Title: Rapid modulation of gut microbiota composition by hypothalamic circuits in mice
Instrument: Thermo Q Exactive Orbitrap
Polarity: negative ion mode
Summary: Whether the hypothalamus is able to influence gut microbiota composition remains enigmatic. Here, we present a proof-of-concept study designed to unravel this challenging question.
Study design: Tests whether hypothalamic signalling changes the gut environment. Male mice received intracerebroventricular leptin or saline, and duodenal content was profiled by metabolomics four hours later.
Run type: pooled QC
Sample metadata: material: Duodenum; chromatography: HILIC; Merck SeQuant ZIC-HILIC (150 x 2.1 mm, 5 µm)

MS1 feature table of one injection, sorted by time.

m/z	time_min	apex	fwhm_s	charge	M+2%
347.157	12.22	8.5e4	19	-	-
143.036	12.22	4.2e4	87	-	-
197.023	12.22	3.9e4	29	-	-
296.940	12.22	3.3e4	13	-	-
185.013	12.22	3.0e4	35	-	-
183.055	12.22	2.5e4	42	-	-
135.033	12.27	6.1e5	16	-	-
359.168	12.27	5.8e5	10	-	-
91.027	12.27	4.4e5	29	-	-
90.980	12.27	3.7e5	16	-	-
216.099	12.27	1.6e5	10	-	-
116.037	12.27	7.2e4	119	-	-
229.156	12.27	5.6e4	54	-	-
308.099	12.27	5.6e4	83	-	-
158.083	12.27	5.0e4	77	-	-
157.038	12.27	4.7e4	64	-	-
229.010	12.27	3.5e4	67	-	-
73.030	12.27	3.4e4	74	-	-
194.104	12.27	2.6e4	42	-	-
182.923	12.27	2.4e4	35	-	-
197.964	12.32	9.9e4	32	-	-
219.963	12.32	6.5e4	35	-	-
144.979	12.32	4.3e4	35	-	-
418.195	12.32	3.5e4	29	-	-
278.930	12.32	3.3e4	32	-	-
242.052	12.38	4.6e5	13	-	-
218.964	12.38	4.2e5	45	-	-
172.959	12.38	3.4e5	42	-	-
128.961	12.38	3.0e5	90	-	-
202.084	12.38	3.0e5	10	-	-
317.147	12.38	2.9e5	19	-	-
121.031	12.38	1.9e5	90	-	-
247.093	12.38	1.8e5	22	-	-
435.119	12.38	1.6e5	13	-	-
124.009	12.38	8.7e4	42	-	-
347.040	12.38	7.6e4	13	-	-
229.012	12.38	6.0e4	22	-	-
144.031	12.38	5.4e4	80	-	-
126.021	12.38	4.9e4	122	-	-
124.016	12.38	3.5e4	22	-	-
200.954	12.38	3.2e4	35	-	-
327.233	12.38	3.2e4	42	-	-
235.954	12.43	5.9e5	26	-	-
91.028	12.43	3.5e5	16	-	-
230.034	12.43	2.2e5	13	-	-
208.935	12.43	2.2e5	35	-	-
203.068	12.43	1.2e5	32	-	-
173.010	12.43	9.3e4	90	-	-
313.931	12.43	7.2e4	26	-	-
119.948	12.43	7.1e4	26	-	-
232.925	12.43	6.9e4	35	-	-
303.233	12.43	5.5e4	186	-	-
224.041	12.43	5.1e4	32	-	-
140.982	12.43	5.1e4	32	-	-
154.949	12.43	4.5e4	32	-	-
262.989	12.43	4.3e4	29	-	-
264.934	12.43	3.6e4	19	-	-
84.944	12.43	3.2e4	26	-	-
139.016	12.43	3.2e4	42	-	-
238.932	12.43	3.1e4	19	-	-
136.053	12.43	3.0e4	29	-	-
160.041	12.43	2.7e4	45	-	-
135.032	12.48	4.7e5	13	-	-
188.982	12.48	1.5e5	19	-	-
243.060	12.48	1.3e5	16	-	-
210.932	12.48	8.8e4	29	-	-
236.953	12.48	5.6e4	26	-	-
98.026	12.48	5.4e4	70	-	-
119.055	12.48	4.8e4	67	-	-
210.970	12.48	4.6e4	16	-	-
116.909	12.48	4.4e4	26	-	-
300.901	12.48	3.9e4	13	-	-
196.948	12.48	2.6e4	26	-	-
91.027	12.54	4.5e5	22	-	-
549.166	12.54	3.6e5	16	-	-
300.049	12.54	1.8e5	16	-	-
331.126	12.54	9.3e4	16	-	-
286.951	12.54	6.6e4	41	-	-
375.275	12.54	5.7e4	116	-	-
99.010	12.54	4.8e4	42	-	-
115.016	12.54	4.8e4	38	-	-
122.977	12.54	4.4e4	51	-	-
168.982	12.54	4.3e4	71	-	-
174.100	12.54	3.0e4	13	-	-
399.275	12.59	2.8e5	103	1	-
158.058	12.59	2.2e5	222	-	-
233.079	12.59	1.2e5	19	-	-
135.972	12.59	8.3e4	71	-	-
91.022	12.59	6.7e4	58	-	-
304.115	12.59	6.3e4	19	-	-
514.283	12.59	4.9e4	90	-	-
236.005	12.59	3.9e4	61	-	-
113.056	12.64	9.9e4	173	-	-
137.037	12.64	9.5e4	35	-	-
133.020	12.64	8.7e4	39	-	-
72.993	12.64	8.3e4	90	-	-
401.291	12.64	6.6e4	51	-	-
163.041	12.64	6.4e4	26	-	-
423.275	12.64	5.4e4	58	-	-
208.974	12.64	5.0e4	51	-	-
154.059	12.64	5.0e4	61	-	-
139.005	12.64	4.6e4	45	-	-
129.032	12.64	3.4e4	61	-	-
187.098	12.64	2.8e4	35	-	-
135.033	12.70	6.3e5	151	-	-
133.011	12.70	2.5e5	48	-	-
78.958	12.70	1.5e5	16	-	-
96.010	12.70	7.7e4	90	-	-
303.131	12.70	5.1e4	32	-	-
153.032	12.70	3.8e4	48	-	-
110.037	12.70	3.4e4	22	-	-
139.053	12.70	3.4e4	26	-	-
68.996	12.75	4.5e5	35	-	-
246.109	12.75	3.4e5	19	-	-
451.267	12.75	1.6e5	13	-	-
78.959	12.75	1.5e5	23	-	-
350.024	12.75	1.3e5	13	-	-
388.014	12.75	1.2e5	13	-	-
299.026	12.75	1.1e5	13	-	-
133.010	12.75	9.5e4	26	-	-
152.997	12.75	4.5e4	48	-	-
272.007	12.75	4.2e4	13	-	-
137.106	12.75	3.1e4	54	-	-
232.094	12.80	3.9e5	16	-	-
86.000	12.80	3.4e5	51	-	-
242.052	12.80	2.0e5	10	-	-
549.166	12.86	6.5e5	16	1	-
274.104	12.86	2.3e5	13	-	-
179.057	12.86	1.9e5	48	-	-
566.158	12.86	1.8e5	10	-	-
182.998	12.86	1.2e5	67	-	-
617.156	12.86	7.1e4	19	-	-
235.926	12.86	6.5e4	32	-	-
186.934	12.86	4.9e4	39	-	-
295.089	12.86	4.0e4	26	-	-
175.073	12.91	6.5e5	10	-	-
71.014	12.91	2.2e5	93	-	-
133.021	12.91	1.4e5	45	-	-
333.142	12.91	8.3e4	26	-	-
249.942	12.91	6.8e4	51	-	-
233.930	12.91	5.6e4	45	-	-
295.609	12.91	5.1e4	13	-	-
158.992	12.91	4.6e4	26	-	-
245.947	12.91	4.3e4	42	-	-
127.053	12.91	2.7e4	29	-	-
115.005	12.97	4.5e5	80	-	-
91.027	12.97	3.9e5	13	-	-
175.026	12.97	2.7e5	35	-	-
301.130	12.97	2.2e5	13	-	-
165.041	12.97	1.8e5	87	-	-
136.864	12.97	1.6e5	42	-	-
62.985	12.97	3.3e4	29	-	-
220.963	12.97	3.1e4	39	-	-
142.976	13.02	3.0e5	32	-	-
194.947	13.02	1.1e5	26	-	-
182.981	13.02	1.0e5	29	-	-
216.929	13.02	1.0e5	29	-	-
196.055	13.02	9.9e4	55	-	-
159.966	13.02	9.9e4	29	-	-
174.948	13.02	7.7e4	22	-	-
61.986	13.02	5.7e4	19	-	-
254.927	13.02	5.2e4	26	-	-
69.009	13.02	5.0e4	87	-	-
191.020	13.02	4.9e4	70	-	-
226.997	13.02	4.7e4	29	-	-
189.052	13.02	4.6e4	19	-	-
316.948	13.02	3.7e4	26	-	-
347.060	13.02	3.6e4	19	-	-
157.932	13.02	2.7e4	19	-	-
132.869	13.07	6.8e5	35	-	-
140.987	13.07	5.2e5	383	-	-
131.047	13.07	5.0e5	16	-	-
164.958	13.07	4.5e5	29	-	-
276.120	13.07	2.5e5	16	-	-
248.922	13.07	2.1e5	32	-	-
187.943	13.07	1.8e5	42	-	-
232.932	13.07	1.7e5	61	-	-
217.992	13.07	1.4e5	32	-	-
157.977	13.07	1.4e5	32	-	-
232.944	13.07	1.3e5	29	-	-
229.937	13.07	1.1e5	55	-	-
181.948	13.07	1.0e5	26	-	-
339.116	13.07	1.0e5	19	-	-
154.929	13.07	9.3e4	23	-	-
119.948	13.07	9.0e4	26	-	-
210.932	13.07	7.6e4	29	-	-
159.067	13.07	7.2e4	23	-	-
437.252	13.07	6.8e4	23	-	-
413.179	13.07	6.2e4	19	-	-
312.096	13.07	6.0e4	51	-	-
259.022	13.07	5.0e4	29	-	-
453.285	13.07	4.8e4	112	-	-
88.989	13.07	4.1e4	23	-	-
180.932	13.07	3.8e4	23	-	-
138.861	13.07	3.1e4	23	-	-
175.003	13.07	3.0e4	19	-	-
188.943	13.07	2.4e4	22	-	-
264.934	13.07	2.3e4	23	-	-
235.954	13.13	5.8e5	32	-	-
90.982	13.13	3.3e5	51	-	-
